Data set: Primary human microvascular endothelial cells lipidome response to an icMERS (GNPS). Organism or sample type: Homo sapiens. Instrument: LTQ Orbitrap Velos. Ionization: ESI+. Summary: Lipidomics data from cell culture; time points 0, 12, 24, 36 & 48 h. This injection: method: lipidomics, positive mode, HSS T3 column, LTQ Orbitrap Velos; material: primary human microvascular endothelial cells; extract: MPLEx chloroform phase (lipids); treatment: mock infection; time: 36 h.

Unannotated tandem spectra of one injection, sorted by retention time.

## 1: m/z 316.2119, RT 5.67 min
102.1096 96
123.0962 18
176.1369 13
216.1084 100
253.1470 6
255.2313 10
260.2208 9
281.2002 7
298.2056 15
299.1492 46

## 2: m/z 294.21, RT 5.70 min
209.1766 7
210.1418 9
211.1630 3
221.1017 88
221.9810 4
236.1640 5
258.2581 3
277.1864 100

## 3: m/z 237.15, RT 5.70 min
139.0730 35
149.0600 19
155.0680 10
167.0679 100
181.0500 11
193.0862 8
209.0814 39
209.1514 10
219.1384 27
237.1474 41

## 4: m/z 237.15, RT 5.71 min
115.0905 9
121.1156 7
123.0816 6
167.0642 52
179.1541 24
191.1573 8
195.1985 7
201.1632 6
209.0837 11
219.1302 100

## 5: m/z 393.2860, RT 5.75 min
309.2008 6
310.2039 13
376.2516 11
377.2633 100

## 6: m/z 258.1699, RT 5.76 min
102.0914 4
111.0805 63
113.0598 100
176.1019 6
177.1279 10
195.1382 21
205.1226 14
223.1333 86
240.2322 3
241.1440 53

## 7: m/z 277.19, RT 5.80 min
137.0695 10
149.0117 14
155.0921 19
203.0406 17
217.2055 10
219.1498 12
221.1041 59
231.0887 10
235.1078 7
259.1454 100

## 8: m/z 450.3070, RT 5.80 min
155.0703 19
173.0814 8
217.1078 7
308.1965 15
366.1983 6
376.2599 53
377.2631 100
389.1805 9
392.2547 31
433.2076 77

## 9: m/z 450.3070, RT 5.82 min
123.1283 5
366.2153 6
369.2984 4
376.2479 20
377.3256 62
390.3165 4
392.3221 50
415.2682 10
432.3830 19
433.2272 100

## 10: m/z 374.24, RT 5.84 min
290.1970 27
291.2150 17
297.2168 12
311.0490 18
318.2372 18
329.1926 15
338.3845 11
339.2649 37
356.2433 63
357.1640 100

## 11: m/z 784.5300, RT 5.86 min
409.3673 100
530.5330 18
599.5847 24
697.6064 35
723.9335 27
749.4602 44
755.2205 19
764.9590 18
766.7579 62
767.5328 51

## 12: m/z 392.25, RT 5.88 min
308.1976 100
374.2448 49
392.2551 49

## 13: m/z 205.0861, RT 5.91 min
123.1219 10
135.1372 20
137.1146 25
141.1474 20
149.0267 100
159.1198 17
161.1150 29
163.1665 43
177.2147 44
187.1443 96

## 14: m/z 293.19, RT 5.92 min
101.0583 28
123.1513 9
209.2187 48
210.1836 18
233.1487 13
235.2512 21
239.2867 8
251.2547 9
257.1555 19
275.1815 100

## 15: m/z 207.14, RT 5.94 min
113.1350 12
123.1570 10
137.1166 10
149.1130 49
151.1766 16
161.0689 21
163.1429 12
165.0744 20
179.1561 18
189.1237 100

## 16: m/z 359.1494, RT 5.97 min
91.0541 83
105.0334 7
302.1870 100
303.1903 50

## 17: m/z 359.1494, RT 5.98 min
91.0768 24
97.0363 13
127.0182 28
144.9873 17
249.1107 32
251.0655 100
267.0997 47
302.1982 90
303.2127 53
341.1360 36

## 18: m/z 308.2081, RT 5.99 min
207.0811 100
224.1492 53
225.1694 11
234.2372 6
250.2459 6
252.0963 7
272.2335 7
273.1286 8
290.1924 49
291.1334 42

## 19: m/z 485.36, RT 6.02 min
102.0849 19
184.1408 50
302.1624 100
353.2607 14
385.3606 15
411.3060 19
424.3619 16
425.2556 23
467.2740 28
468.3386 12

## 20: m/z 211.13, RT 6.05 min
109.0935 10
123.0762 9
137.1728 8
147.1249 21
151.1441 11
153.0799 9
165.1805 40
169.1774 9
175.1269 18
193.1411 100

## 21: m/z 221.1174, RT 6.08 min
99.0441 32
137.0601 4
149.0600 5
165.0551 23
175.1121 4
179.1072 13
193.0865 7
193.1228 8
203.1073 11
221.1179 100

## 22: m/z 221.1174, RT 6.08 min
99.0427 100
133.1513 3
149.0894 7
161.2078 4
163.1126 12
165.0684 44
179.1276 15
193.2203 6
203.1414 51

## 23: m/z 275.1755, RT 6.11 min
149.1472 17
153.0760 33
215.1389 20
217.1443 24
219.1292 100
229.2748 17
233.1690 13
247.1938 14
257.1573 95
258.1378 22

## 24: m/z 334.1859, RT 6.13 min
101.0193 19
109.1388 16
112.9995 34
149.0899 18
169.1610 16
250.1833 44
251.1943 34
289.2723 32
316.2431 100
317.2799 64

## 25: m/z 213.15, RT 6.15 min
139.1296 4
153.1726 8
155.1435 3
167.0545 29
177.2251 11
185.0939 27
195.1389 100

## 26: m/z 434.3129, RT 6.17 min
137.1609 6
163.1725 6
371.2999 21
376.2759 98
383.3643 8
388.2622 27
389.1520 100
399.1179 20
416.2834 44
417.3107 24

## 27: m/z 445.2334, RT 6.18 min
197.1035 18
255.0858 42
313.1574 63
327.3498 15
329.1477 31
371.3055 49
385.1774 100
387.2746 18
427.2802 36
429.2383 22

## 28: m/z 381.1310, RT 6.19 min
265.1013 23
267.1789 21
293.1495 20
307.2558 18
309.3608 26
310.2257 37
321.1978 41
335.2888 27
336.2187 48
363.2745 100

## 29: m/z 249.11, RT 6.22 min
99.0408 9
127.0609 36
135.0309 7
149.0619 65
175.0811 15
189.0646 22
191.1481 7
203.0942 23
221.1393 28
231.1223 100

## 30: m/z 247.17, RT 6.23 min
135.0808 4
149.0600 12
173.0964 3
189.1279 6
191.1071 14
201.1280 9
219.1384 5
229.1230 4
229.1592 10
247.1695 100

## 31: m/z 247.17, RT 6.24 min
149.0842 16
173.1641 14
187.1396 17
189.1588 28
191.1361 39
201.1822 26
203.2060 10
205.1784 29
219.2466 31
229.1756 100

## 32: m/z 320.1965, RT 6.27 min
113.1193 11
236.0055 11
237.2201 36
246.2504 15
249.2383 16
274.1052 30
285.2192 19
302.3506 100
303.2764 62
320.1953 43

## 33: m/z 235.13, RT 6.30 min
113.0534 46
135.1033 4
167.0739 20
175.1472 5
177.1482 3
179.1003 6
189.1555 7
193.0800 8
217.0981 100

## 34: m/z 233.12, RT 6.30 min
111.0441 7
135.0808 7
149.0600 19
159.0808 4
187.1122 55
191.1072 5
205.1228 19
215.1071 43
215.1437 9
233.1177 100

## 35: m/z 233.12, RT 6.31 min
111.0701 13
135.0617 7
149.1621 16
173.1464 7
175.1292 10
177.0538 10
187.1346 100
189.1789 13
205.1034 37
215.1602 81

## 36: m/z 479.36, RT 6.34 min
102.1277 100
103.1310 36
392.2551 10
423.1323 4

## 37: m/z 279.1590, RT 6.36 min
137.0966 3
149.0235 100
149.0598 4
279.1574 11

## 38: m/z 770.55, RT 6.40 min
376.4529 8
393.3537 27
394.4070 25
395.4014 29
398.4012 9
725.4435 66
726.4233 35
735.5646 11
752.8344 42
753.4473 100

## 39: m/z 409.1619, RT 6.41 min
277.2264 24
292.1534 37
293.2589 19
309.2124 13
332.3604 9
333.2457 8
349.2322 15
390.4257 15
391.3409 40
392.3253 100

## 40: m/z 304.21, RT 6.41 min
149.0598 4
219.1328 3
220.1355 4
233.1521 7
234.1551 16
276.1799 13
277.1820 100

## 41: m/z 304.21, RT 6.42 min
99.0777 17
113.1090 26
169.1132 58
211.1685 85
251.2462 20
258.0936 16
269.2058 44
277.2672 27
286.3198 84
287.1887 100

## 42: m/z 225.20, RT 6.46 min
123.0763 4
126.1512 5
138.0549 3
149.1118 4
155.1082 100
167.1069 8
179.1429 5
189.2118 9
207.1678 42
208.1674 11

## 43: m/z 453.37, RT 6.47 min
209.2020 7
210.1856 100
226.1808 6
227.2124 74
408.2498 6
417.3481 11
418.3322 10
435.3587 13
436.3432 9
453.3686 7

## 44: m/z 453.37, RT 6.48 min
208.1563 4
210.1648 62
226.1984 20
227.2033 32
244.1516 23
408.2491 12
417.3469 11
418.3506 5
435.3712 100
436.3388 20

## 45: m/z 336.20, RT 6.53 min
123.0693 4
234.1253 3
252.1381 36
308.1852 11
318.2307 100
319.2910 6

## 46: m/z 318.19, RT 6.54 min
97.1003 8
99.1156 8
111.1483 7
113.1086 17
127.1668 7
157.1700 9
171.1646 10
283.1475 16
300.2903 25
301.1862 100

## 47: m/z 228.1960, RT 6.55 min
95.0855 54
97.1011 20
109.1013 54
133.1014 15
151.1485 16
175.1486 100
193.1591 54
210.1857 79
211.1697 37
228.1958 98

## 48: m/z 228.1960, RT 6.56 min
97.1318 3
109.1343 3
170.1474 3
192.1819 9
193.1523 82
210.1950 19
211.1739 100

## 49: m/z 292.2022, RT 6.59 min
169.1522 13
170.2015 14
209.1329 63
210.1329 33
218.1853 11
219.2580 12
221.1919 30
236.1560 19
274.1334 100
275.1232 63

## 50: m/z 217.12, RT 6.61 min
135.0746 13
147.1407 15
149.1086 64
155.1520 14
159.1592 28
161.1410 32
173.1486 27
175.1901 62
189.1779 100
199.1949 91

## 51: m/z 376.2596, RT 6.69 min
209.1307 15
292.3336 12
293.1742 100
294.2161 13
302.1972 63
358.3594 76
359.2964 17

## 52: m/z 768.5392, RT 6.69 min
292.1044 7
376.4221 76
385.4440 8
392.2711 56
393.3225 100
397.9681 6
467.4655 13
672.1777 10
750.5406 23
751.5761 83

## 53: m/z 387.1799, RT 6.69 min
97.0539 4
105.0479 100
119.0401 7
127.0298 17
233.0502 5
263.0536 15
265.1001 9
281.1339 38
331.1436 47
369.2555 5

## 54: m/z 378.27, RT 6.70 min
210.2689 4
292.2689 5
293.2647 10
294.1867 49
295.2242 27
303.2138 18
304.1619 13
359.2284 29
360.2746 27
378.2732 100

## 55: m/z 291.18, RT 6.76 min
149.0962 15
169.1350 17
179.0731 17
221.1645 21
231.2209 12
233.1477 15
235.1770 48
245.1362 14
255.1685 13
273.1849 100

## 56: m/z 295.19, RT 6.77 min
123.1097 15
149.1396 19
221.1539 21
222.1238 23
237.2784 10
239.2519 8
249.2646 10
259.2291 12
277.2052 100
278.1660 30

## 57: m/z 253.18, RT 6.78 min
149.0599 16
149.1328 9
164.0835 20
177.1279 11
193.0841 9
193.1591 11
195.1387 9
217.1592 20
235.1698 32
253.1772 100

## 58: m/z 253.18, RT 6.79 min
125.1032 5
175.1022 7
177.2014 8
193.1379 7
195.2391 17
197.2091 9
207.1893 9
217.1726 21
221.1865 6
235.1579 100

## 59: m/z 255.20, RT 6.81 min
113.0881 6
123.1534 4
181.1664 3
195.1739 22
209.1458 10
219.2685 12
227.1985 4
237.2135 100

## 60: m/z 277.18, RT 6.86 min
137.0903 7
149.0849 13
155.0824 20
203.0897 15
217.1022 9
219.1613 10
221.1034 75
231.1312 9
249.1396 9
259.1539 100
